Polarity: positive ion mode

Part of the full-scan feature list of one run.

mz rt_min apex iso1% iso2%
174.889 1.01 1.2e1 - -
433.015 1.02 3.8e1 - -
398.053 1.02 1.1e1 - -
558.080 1.04 1.8e1 - -
367.993 1.04 1.3e1 - -
306.124 1.04 9.9e0 - -
109.027 1.04 7.7e0 - -
102.088 1.04 5.1e0 - -
102.055 1.07 1.2e1 - -
116.036 1.07 1.0e1 - -
175.123 1.07 2.4e1 - -
141.960 1.08 2.7e1 - -
128.951 1.08 2.0e1 - -
177.956 1.08 8.1e0 - -
264.015 1.09 2.2e1 - -
265.013 1.09 1.9e1 - -
116.069 1.09 1.1e1 - -
138.060 1.09 7.1e0 - -
543.126 1.10 3.5e1 - -
115.038 1.10 1.9e1 - -
433.012 1.10 1.7e1 - -
152.058 1.10 1.5e1 - -
129.024 1.12 1.0e1 - -
118.088 1.12 3.5e1 - -
110.007 1.13 5.1e0 - -
136.065 1.14 7.7e0 - -
201.078 1.14 7.5e0 - -
139.027 1.17 9.6e0 - -
101.020 1.17 9.1e0 - -
215.018 1.18 6.1e0 - -
147.078 1.18 3.0e1 - -
114.968 1.18 9.1e0 - -
177.042 1.19 1.0e1 - -
141.016 1.20 1.6e1 - -
134.048 1.21 1.4e1 - -
233.989 1.21 9.1e0 - -
433.022 1.22 1.9e1 - -
130.967 1.23 2.3e1 - -
514.124 1.23 3.0e1 - -
128.950 1.23 2.6e1 - -
189.044 1.23 1.1e1 - -
515.115 1.23 7.1e0 - -
275.989 1.25 4.2e1 - -
136.064 1.27 2.9e1 - -
127.037 1.29 2.5e1 - -
101.021 1.29 2.1e1 - -
115.039 1.29 1.8e1 - -
189.035 1.31 2.1e1 - -
124.039 1.32 3.5e1 - -
127.042 1.34 1.5e1 - -
158.960 1.34 3.0e1 - -
130.047 1.35 2.4e1 - -
101.038 1.35 6.1e0 - -
464.978 1.36 1.4e1 - -
170.005 1.36 1.0e1 - -
496.014 1.36 7.1e0 - -
139.031 1.36 7.1e0 - -
461.975 1.37 2.4e1 - -
601.076 1.37 1.4e1 - -
348.948 1.37 9.1e0 - -
170.014 1.37 8.0e0 - -
130.966 1.38 3.0e1 - -
141.021 1.38 2.4e1 - -
189.040 1.38 2.0e1 - -
257.946 1.39 1.3e1 - -
114.978 1.40 8.1e0 - -
463.979 1.40 1.8e1 - -
143.955 1.40 1.6e1 - -
129.017 1.40 5.5e0 - -
433.972 1.41 1.3e1 - -
209.034 1.42 6.1e0 - -
357.954 1.42 6.1e0 - -
104.052 1.43 3.9e1 - -
158.964 1.43 2.7e1 - -
431.959 1.43 1.8e1 - -
135.031 1.43 1.1e1 - -
149.021 1.43 6.1e0 - -
465.962 1.44 2.9e1 - -
151.054 1.44 1.2e1 - -
604.011 1.44 6.3e0 - -
152.055 1.45 1.6e1 - -
134.044 1.45 1.4e1 - -
145.932 1.45 9.1e0 - -
403.971 1.46 1.4e1 - -
118.087 1.46 7.1e0 - -
257.945 1.47 2.6e1 - -
187.022 1.47 2.0e1 - -
329.934 1.47 1.6e1 - -
123.010 1.48 4.3e1 - -
444.971 1.48 3.6e1 - -
320.136 1.48 3.6e1 - -
148.062 1.48 3.0e1 - -
213.957 1.48 2.4e1 - -
307.960 1.48 1.8e1 - -
404.978 1.48 8.1e0 - -
443.963 1.49 4.4e1 - -
133.059 1.49 9.8e0 - -
187.109 1.50 2.7e1 - -
535.935 1.50 7.1e0 - -
157.014 1.51 3.7e1 - -
643.166 1.51 2.6e1 - -
147.030 1.51 2.0e1 - -
675.160 1.51 9.1e0 - -
106.049 1.51 8.4e0 - -
406.150 1.51 4.6e1 - -
348.069 1.51 3.0e1 - -
435.974 1.51 7.1e0 - -
392.983 1.51 6.2e0 - -
127.041 1.52 2.9e1 - -
175.112 1.53 2.4e1 - -
109.026 1.54 1.1e1 - -
141.962 1.55 5.0e1 - -
188.093 1.55 1.5e1 - -
256.136 1.56 2.0e1 - -
128.952 1.57 3.2e1 - -
381.080 1.57 2.4e1 - -
112.955 1.58 8.1e0 - -
153.043 1.59 1.1e1 - -
275.991 1.60 1.4e1 - -
158.003 1.61 1.2e1 - -
115.967 1.61 1.1e1 - -
112.964 1.62 8.1e0 - -
147.076 1.62 7.5e0 - -
250.036 1.62 7.1e0 - -
228.968 1.63 4.5e1 - -
130.968 1.63 3.5e1 - -
120.066 1.63 1.7e1 - -
256.963 1.64 1.8e1 - -
155.036 1.64 1.4e1 - -
260.974 1.64 6.1e0 - -
143.956 1.65 1.8e1 - -
127.042 1.65 9.2e0 - -
147.066 1.65 6.8e0 - -
215.929 1.67 1.1e1 - -
128.952 1.67 2.6e1 - -
114.967 1.67 9.0e0 - -
143.033 1.68 7.1e0 - -
323.081 1.69 1.2e1 - -
107.954 1.69 9.1e0 - -
117.938 1.70 2.0e1 - -
143.037 1.72 9.1e0 - -
118.945 1.73 1.0e1 - -
184.987 1.73 8.1e0 - -
104.107 1.73 6.4e0 - -
323.086 1.75 1.5e1 - -
644.165 1.77 6.1e0 - -
128.952 1.78 3.7e1 - -
148.059 1.78 1.3e1 - -
187.106 1.78 9.1e0 - -
102.091 1.78 6.1e0 - -
114.970 1.80 1.2e1 - -
172.061 1.81 1.5e1 - -
338.092 1.81 8.1e0 - -
142.968 1.81 7.1e0 - -
538.127 1.82 3.0e1 - -
143.962 1.82 1.6e1 - -
516.103 1.82 8.1e0 - -
212.052 1.82 7.1e0 - -
308.093 1.83 1.7e1 - -
697.091 1.83 1.1e1 - -
245.076 1.84 4.9e1 - -
542.059 1.84 3.3e1 - -
156.962 1.84 7.4e0 - -
145.933 1.86 1.4e1 - -
241.158 1.88 1.9e1 - -
275.561 1.89 2.1e1 - -
524.193 1.89 2.0e1 - -
269.566 1.89 8.1e0 - -
219.128 1.89 1.9e1 - -
115.967 1.91 1.2e1 - -
114.967 1.92 1.1e1 - -
287.976 1.92 7.3e0 - -
229.157 1.93 1.2e1 - -
182.955 1.94 5.4e0 - -
186.959 1.94 1.9e1 - -
117.937 1.94 9.0e0 - -
306.153 1.95 8.1e0 - -
367.019 1.99 1.8e1 - -
156.972 1.99 7.1e0 - -
121.068 2.00 3.3e1 - -
649.227 2.01 1.6e1 - -
375.220 2.03 9.1e0 - -
182.985 2.03 7.1e0 - -
116.072 2.05 1.3e1 - -
149.028 2.05 5.7e0 - -
284.098 2.05 3.9e1 - -
370.172 2.05 1.8e1 - -
187.102 2.06 6.6e0 - -
130.046 2.08 5.7e0 - -
102.092 2.09 7.8e0 - -
101.970 2.09 6.1e0 - -
239.101 2.11 3.0e1 - -
130.009 2.11 6.1e0 - -
112.018 2.13 6.1e0 - -
121.025 2.13 6.1e0 - -
184.065 2.13 6.1e0 - -
128.954 2.15 4.5e1 - -
110.017 2.16 6.1e0 - -
114.971 2.17 1.8e1 - -
186.959 2.18 2.9e1 - -
169.971 2.18 9.1e0 - -
171.996 2.18 6.1e0 - -
158.003 2.21 2.4e1 - -
568.142 2.21 2.2e1 - -
202.950 2.21 6.1e0 - -
182.958 2.22 9.1e0 - -
145.927 2.22 1.8e1 - -
128.951 2.23 4.0e1 - -
130.008 2.23 1.4e1 - -
186.959 2.25 2.7e1 - -
115.964 2.25 1.2e1 - -
159.960 2.26 1.0e1 - -
111.979 2.27 1.0e1 - -
112.964 2.27 9.7e0 - -
296.129 2.28 9.1e0 - -
115.966 2.31 1.3e1 - -
538.125 2.32 2.1e1 - -
128.953 2.33 4.5e1 - -
102.012 2.33 1.2e1 - -
117.936 2.34 9.1e0 - -
186.958 2.36 2.3e1 - -
112.947 2.36 5.9e0 - -
314.177 2.38 1.0e1 - -
112.015 2.41 1.0e1 - -
321.102 2.43 2.7e1 - -
110.017 2.43 8.1e0 - -
117.939 2.44 9.1e0 - -
140.996 2.46 7.1e0 - -
169.970 2.46 7.1e0 - -
112.953 2.48 1.2e1 - -
120.076 2.48 8.1e0 - -
362.180 2.48 5.8e0 - -
100.506 2.51 8.1e0 - -
186.958 2.53 3.3e1 - -
102.091 2.53 6.1e0 - -
158.003 2.54 2.2e1 - -
103.055 2.56 3.5e1 - -
149.056 2.57 3.3e1 - -
139.021 2.60 7.1e0 - -
171.995 2.60 6.1e0 - -
376.174 2.60 6.1e0 - -
114.970 2.60 1.0e1 - -
111.018 2.61 1.7e1 - -
110.016 2.61 7.1e0 - -
112.960 2.62 1.2e1 - -
111.980 2.63 1.5e1 - -
385.118 2.65 1.0e1 - -
382.176 2.66 1.1e1 - -
137.023 2.66 1.7e1 - -
268.108 2.66 7.1e0 - -
186.959 2.67 2.8e1 - -
111.023 2.67 2.0e1 - -
112.964 2.68 1.1e1 - -
169.979 2.68 9.1e0 - -
166.090 2.69 1.2e1 - -
145.927 2.71 1.3e1 - -
325.109 2.71 1.1e1 - -
143.962 2.71 9.9e0 - -
441.145 2.71 4.8e1 - -
114.978 2.71 1.3e1 - -
100.505 2.71 6.1e0 - -
322.088 2.72 6.1e0 - -
505.188 2.73 7.1e0 - -
112.957 2.75 1.2e1 - -
102.009 2.75 1.0e1 - -
114.972 2.77 1.1e1 - -
172.004 2.77 8.5e0 - -
186.955 2.78 3.6e1 - -
112.014 2.78 1.7e1 - -
111.018 2.80 2.2e1 - -
171.991 2.80 1.2e1 - -
117.961 2.80 8.1e0 - -
145.929 2.81 1.7e1 - -
130.010 2.81 1.2e1 - -
110.019 2.81 6.1e0 - -
141.959 2.83 4.2e1 12 -
111.987 2.84 1.6e1 - -
233.147 2.86 3.8e1 - -
102.094 2.88 7.1e0 - -
182.965 2.88 1.0e1 - -
126.956 2.88 6.1e0 - -
236.953 2.89 9.1e0 - -
186.959 2.90 3.4e1 - -
112.961 2.92 1.6e1 - -
147.049 2.92 1.1e1 - -
154.990 2.92 9.1e0 - -
314.187 2.93 2.6e1 - -
135.102 2.93 3.5e1 - -
229.154 2.93 1.2e1 - -
342.214 2.94 3.3e1 - -
115.964 2.94 1.1e1 - -
169.974 2.94 1.0e1 - -
182.966 2.96 1.1e1 - -
130.005 2.97 1.1e1 - -
171.996 2.97 8.1e0 - -
241.888 2.97 8.1e0 - -
158.002 3.00 2.9e1 - -
193.924 3.00 6.5e0 - -
236.933 3.02 7.1e0 - -
141.961 3.04 4.6e1 - -
182.976 3.04 1.1e1 - -
117.930 3.04 8.3e0 - -
347.189 3.04 6.1e0 - -
115.967 3.05 1.7e1 - -
142.961 3.05 7.1e0 - -
112.017 3.06 1.0e1 - -
169.986 3.07 1.3e1 - -
139.961 3.08 7.1e0 - -
229.155 3.09 4.8e1 - -
115.964 3.09 1.6e1 - -
143.960 3.09 9.1e0 - -
110.015 3.11 1.1e1 - -
116.065 3.11 9.1e0 - -
241.887 3.12 1.0e1 - -
111.020 3.13 3.1e1 - -
111.523 3.15 6.1e0 - -
156.967 3.15 1.1e1 - -
111.981 3.16 2.0e1 - -
116.070 3.16 7.1e0 - -
288.185 3.17 1.3e1 - -
466.094 3.18 1.3e1 - -
102.016 3.19 1.3e1 - -
110.020 3.19 9.0e0 - -
130.968 3.20 4.9e1 - -
159.963 3.20 1.2e1 - -
146.061 3.21 4.5e1 - -
141.960 3.21 4.4e1 - -
303.139 3.21 2.9e1 - -
192.067 3.21 2.6e1 - -
159.091 3.21 1.8e1 - -
112.013 3.21 1.6e1 - -
158.006 3.22 2.5e1 - -
186.954 3.23 2.8e1 - -
165.061 3.23 1.5e1 - -
114.972 3.23 1.3e1 - -
484.047 3.24 2.6e1 - -
127.036 3.24 8.1e0 - -
412.092 3.24 7.1e0 - -
171.991 3.25 8.1e0 - -
169.980 3.27 1.1e1 - -
112.957 3.29 1.6e1 - -
409.063 3.29 1.4e1 - -
117.932 3.29 9.3e0 - -
236.938 3.31 6.1e0 - -
141.959 3.31 4.5e1 - -
158.002 3.31 2.2e1 - -
513.050 3.33 1.3e1 - -
159.964 3.33 9.1e0 - -
170.058 3.34 6.1e0 - -
568.285 3.35 2.3e1 - -
261.143 3.36 4.7e1 - -
191.146 3.36 1.2e1 - -
111.975 3.36 1.2e1 - -
464.173 3.37 2.5e1 - -
457.063 3.37 2.3e1 - -
441.012 3.37 2.2e1 - -
102.089 3.37 5.8e0 - -
195.064 3.38 3.9e1 - -
369.084 3.38 2.8e1 - -
425.053 3.38 2.0e1 - -
102.016 3.38 1.0e1 - -
526.216 3.38 6.7e0 - -
409.076 3.39 3.5e1 - -
112.017 3.39 1.5e1 - -
259.976 3.39 6.1e0 - -
145.083 3.42 1.5e1 - -
186.955 3.43 2.6e1 - -
163.059 3.43 7.3e0 - -
114.973 3.44 1.6e1 - -
110.017 3.45 1.2e1 - -
609.172 3.46 2.0e1 - -
139.027 3.47 1.0e1 - -
597.140 3.47 8.4e0 - -
208.945 3.47 7.1e0 - -
158.002 3.48 3.0e1 - -
111.986 3.48 1.3e1 - -
227.154 3.49 6.0e0 - -
105.033 3.50 1.0e1 - -
111.019 3.53 2.8e1 - -
112.959 3.53 1.5e1 - -
287.977 3.53 8.1e0 - -
145.933 3.53 1.8e1 - -
110.022 3.53 1.1e1 - -
409.076 3.55 2.7e1 - -
117.090 3.55 1.6e1 - -
425.051 3.56 1.6e1 - -
441.006 3.57 3.1e1 - -
178.055 3.57 2.3e1 - -
117.933 3.57 7.1e0 - -
377.188 3.58 8.1e0 - -
102.093 3.58 5.2e0 - -
130.011 3.59 1.3e1 - -
530.012 3.59 6.1e0 - -
171.988 3.59 7.1e0 - -
544.030 3.60 1.4e1 - -
110.013 3.60 6.9e0 - -
1161.284 3.61 4.5e1 - -
635.059 3.61 2.4e1 - -
608.096 3.62 4.6e1 - -
603.127 3.62 3.2e1 - -
